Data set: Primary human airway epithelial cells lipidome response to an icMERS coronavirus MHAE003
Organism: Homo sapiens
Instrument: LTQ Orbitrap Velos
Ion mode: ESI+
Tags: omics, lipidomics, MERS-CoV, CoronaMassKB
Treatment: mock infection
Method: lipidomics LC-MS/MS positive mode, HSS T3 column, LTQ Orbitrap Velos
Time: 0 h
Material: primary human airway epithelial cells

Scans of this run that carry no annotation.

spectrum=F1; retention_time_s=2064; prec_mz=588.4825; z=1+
m/z,Abundance
137.1703,54
227.7405,49
278.2755,59
307.8565,67
347.3375,82
371.1178,55
399.1945,62
431.2274,143
443.1952,52
481.3476,59
487.2929,166
530.4301,999
543.3538,116
$$$$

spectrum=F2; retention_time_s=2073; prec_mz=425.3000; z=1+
m/z,Abundance
99.1380,744
123.1252,93
155.2037,365
219.1913,85
233.2475,73
285.3580,59
313.3609,55
323.3652,49
341.3622,199
369.3833,999
378.7056,49
397.4889,68
$$$$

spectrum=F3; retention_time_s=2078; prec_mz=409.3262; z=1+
m/z,Abundance
123.1273,111
353.3758,999
354.0207,52
$$$$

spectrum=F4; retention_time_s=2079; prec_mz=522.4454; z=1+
m/z,Abundance
298.3044,118
409.8144,42
410.4966,999
411.4741,47
462.6511,54
466.5427,56
477.6678,68
503.7049,50
504.6503,351
$$$$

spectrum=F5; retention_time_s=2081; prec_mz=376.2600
m/z,Abundance
138.1554,144
149.1732,100
179.2309,89
209.1981,135
247.2921,102
250.3130,198
277.3425,89
293.2963,999
302.3633,293
316.3806,144
341.3925,167
345.3519,107
359.3893,509
$$$$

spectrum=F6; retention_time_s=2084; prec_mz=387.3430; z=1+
m/z,Abundance
109.1426,80
123.1415,88
135.0635,105
149.0932,228
189.2334,87
193.2428,101
201.1093,116
219.2430,422
229.2684,77
233.2478,130
245.2880,56
273.3360,62
331.3279,999
332.1558,56
341.4175,303
346.3914,71
355.3741,44
368.6734,796
$$$$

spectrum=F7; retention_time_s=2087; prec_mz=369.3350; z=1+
m/z,Abundance
85.1038,999
149.0772,101
243.2651,396
285.3451,380
352.3907,71
$$$$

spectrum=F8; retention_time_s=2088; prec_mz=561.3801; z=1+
m/z,Abundance
449.4176,79
477.6858,74
485.6918,47
487.7621,47
497.6520,50
501.5695,168
502.8011,68
503.6537,210
504.5766,155
505.5902,266
515.6138,98
516.6026,195
525.7829,82
526.6511,42
529.6927,44
542.6971,306
543.6552,999
544.8097,155
$$$$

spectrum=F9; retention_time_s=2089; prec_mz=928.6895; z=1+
m/z,Abundance
227.2589,999
227.9155,158
271.3270,62
359.3904,72
911.9374,68
$$$$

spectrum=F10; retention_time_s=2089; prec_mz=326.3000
m/z,Abundance
88.0560,999
116.1510,579
123.1192,957
124.9834,879
138.1350,202
140.1474,741
167.2050,522
263.3190,247
281.2680,412
291.2834,332
307.3508,562
309.3214,360
$$$$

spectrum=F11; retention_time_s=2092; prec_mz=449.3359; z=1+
m/z,Abundance
109.1427,153
151.1942,139
165.1991,100
181.2239,61
219.1889,60
221.2399,54
237.1867,65
239.1672,65
265.3195,56
305.7400,54
317.3955,54
327.2932,137
365.4408,107
376.4292,81
391.3618,471
393.4598,999
401.6775,57
433.4218,105
$$$$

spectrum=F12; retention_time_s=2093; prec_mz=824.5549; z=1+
m/z,Abundance
184.1060,126
287.1409,110
639.7702,863
669.8789,107
683.8427,161
711.7911,113
712.6960,188
726.7810,131
739.6615,135
750.7949,119
764.7349,281
765.7417,451
766.6738,180
781.7804,218
788.8156,120
790.8296,138
806.7356,999
807.7567,315
$$$$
